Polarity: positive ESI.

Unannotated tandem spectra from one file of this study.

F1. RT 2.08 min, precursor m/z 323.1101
323.1101; 1000

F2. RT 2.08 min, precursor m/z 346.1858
346.1860; 1000

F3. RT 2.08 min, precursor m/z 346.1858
53.7173; 667 / 56.4671; 636 / 65.5718; 670 / 70.8088; 599 / 74.1333; 828 / 76.9749; 669 / 87.1318; 795 / 88.1671; 637 / 95.6661; 595 / 96.8376; 1000 / 112.6382; 816 / 292.7791; 656

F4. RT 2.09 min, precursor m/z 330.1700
330.1700; 1000

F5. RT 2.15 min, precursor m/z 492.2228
492.2228; 1000

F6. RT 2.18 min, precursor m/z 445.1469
445.1469; 1000

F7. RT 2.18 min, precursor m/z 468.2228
468.2229; 1000

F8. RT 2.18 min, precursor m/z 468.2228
131.0489; 885 / 137.8519; 171 / 151.0775; 174 / 163.0750; 1000 / 182.0399; 214 / 193.0870; 345 / 271.0635; 385 / 316.8703; 191

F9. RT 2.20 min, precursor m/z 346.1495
346.1494; 1000

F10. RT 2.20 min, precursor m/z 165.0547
165.0547; 1000

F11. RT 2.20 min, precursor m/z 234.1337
234.1336; 1000

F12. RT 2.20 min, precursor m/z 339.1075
339.1076; 1000

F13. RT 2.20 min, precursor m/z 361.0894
361.0893; 1000

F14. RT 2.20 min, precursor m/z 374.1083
374.1082; 1000

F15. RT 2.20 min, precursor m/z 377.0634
377.0634; 1000

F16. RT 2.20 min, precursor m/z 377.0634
119.8833; 166 / 127.0164; 136 / 137.9355; 162 / 359.6978; 156 / 377.0619; 1000

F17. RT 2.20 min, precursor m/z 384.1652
384.1652; 1000

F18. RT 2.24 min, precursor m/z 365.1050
365.1049; 1000

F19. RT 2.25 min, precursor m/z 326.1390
326.1388; 1000

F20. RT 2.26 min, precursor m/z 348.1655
348.1656; 1000

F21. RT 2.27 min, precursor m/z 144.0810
144.0810; 1000

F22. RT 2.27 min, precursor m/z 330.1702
330.1701; 1000

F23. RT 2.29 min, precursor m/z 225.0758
225.0758; 1000

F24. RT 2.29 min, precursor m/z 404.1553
404.1554; 1000

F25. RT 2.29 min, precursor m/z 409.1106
409.1107; 1000

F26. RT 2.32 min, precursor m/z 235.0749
235.0748; 1000

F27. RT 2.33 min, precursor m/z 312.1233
312.1234; 1000

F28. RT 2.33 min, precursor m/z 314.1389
314.1390; 1000

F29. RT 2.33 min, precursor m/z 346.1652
346.1651; 1000

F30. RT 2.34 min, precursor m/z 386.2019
386.2020; 1000

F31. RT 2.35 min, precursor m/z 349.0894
349.0894; 1000

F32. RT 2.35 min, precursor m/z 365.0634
365.0634; 1000

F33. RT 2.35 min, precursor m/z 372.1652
372.1653; 1000

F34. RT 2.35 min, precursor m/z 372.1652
72.8651; 906 / 72.8692; 887 / 96.8323; 1000 / 96.8386; 894 / 104.5121; 523 / 147.4880; 455 / 152.6499; 420

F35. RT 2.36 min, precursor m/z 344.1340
344.1339; 1000

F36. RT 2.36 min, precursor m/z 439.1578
439.1577; 1000

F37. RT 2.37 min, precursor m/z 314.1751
314.1749; 1000

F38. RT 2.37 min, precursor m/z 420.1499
420.1497; 1000

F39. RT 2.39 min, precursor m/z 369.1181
368.1110; 8 / 369.1182; 1000

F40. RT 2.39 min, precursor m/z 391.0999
391.1000; 1000

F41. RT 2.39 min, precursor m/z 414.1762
414.1762; 1000

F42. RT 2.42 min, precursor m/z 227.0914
227.0914; 1000

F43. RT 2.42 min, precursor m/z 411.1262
411.1262; 1000

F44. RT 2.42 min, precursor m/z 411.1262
137.9445; 15 / 205.9173; 13 / 411.1267; 1000

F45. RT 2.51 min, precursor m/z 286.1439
286.1439; 1000

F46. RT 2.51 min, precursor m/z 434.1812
434.1812; 1000

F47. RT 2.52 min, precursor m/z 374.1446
374.1448; 1000

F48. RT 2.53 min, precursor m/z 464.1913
464.1916; 1000

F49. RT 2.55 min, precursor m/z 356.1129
356.1128; 1000

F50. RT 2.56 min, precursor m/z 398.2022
398.2021; 1000

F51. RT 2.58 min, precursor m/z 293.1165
293.1165; 1000

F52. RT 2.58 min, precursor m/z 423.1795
423.1797; 1000

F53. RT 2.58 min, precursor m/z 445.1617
445.1617; 1000

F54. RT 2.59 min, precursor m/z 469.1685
469.1683; 1000

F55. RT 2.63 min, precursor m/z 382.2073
382.2074; 1000

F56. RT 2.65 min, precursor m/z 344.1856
344.1857; 1000

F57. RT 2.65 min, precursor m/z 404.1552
404.1553; 1000

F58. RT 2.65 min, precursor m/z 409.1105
409.1104; 1000

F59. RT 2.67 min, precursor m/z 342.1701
342.1701; 1000

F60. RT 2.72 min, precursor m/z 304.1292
304.1293; 1000

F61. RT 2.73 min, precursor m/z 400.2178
400.2178; 1000

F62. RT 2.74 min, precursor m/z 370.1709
370.1708; 1000

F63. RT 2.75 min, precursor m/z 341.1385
341.1386; 1000

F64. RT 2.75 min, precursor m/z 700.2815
700.2817; 1000

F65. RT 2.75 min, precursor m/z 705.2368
705.2369; 1000

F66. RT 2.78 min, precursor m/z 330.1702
330.1704; 1000

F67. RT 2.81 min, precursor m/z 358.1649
358.1648; 1000

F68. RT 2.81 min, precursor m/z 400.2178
400.2177; 1000

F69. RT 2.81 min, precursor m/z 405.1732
401.1779; 25 / 405.1731; 1000

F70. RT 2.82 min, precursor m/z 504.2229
504.2230; 1000

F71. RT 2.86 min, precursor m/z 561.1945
561.1945; 1000

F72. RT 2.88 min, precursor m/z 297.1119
297.1125; 1000

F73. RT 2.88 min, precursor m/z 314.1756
314.1761; 1000

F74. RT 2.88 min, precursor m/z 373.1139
373.1143; 1000
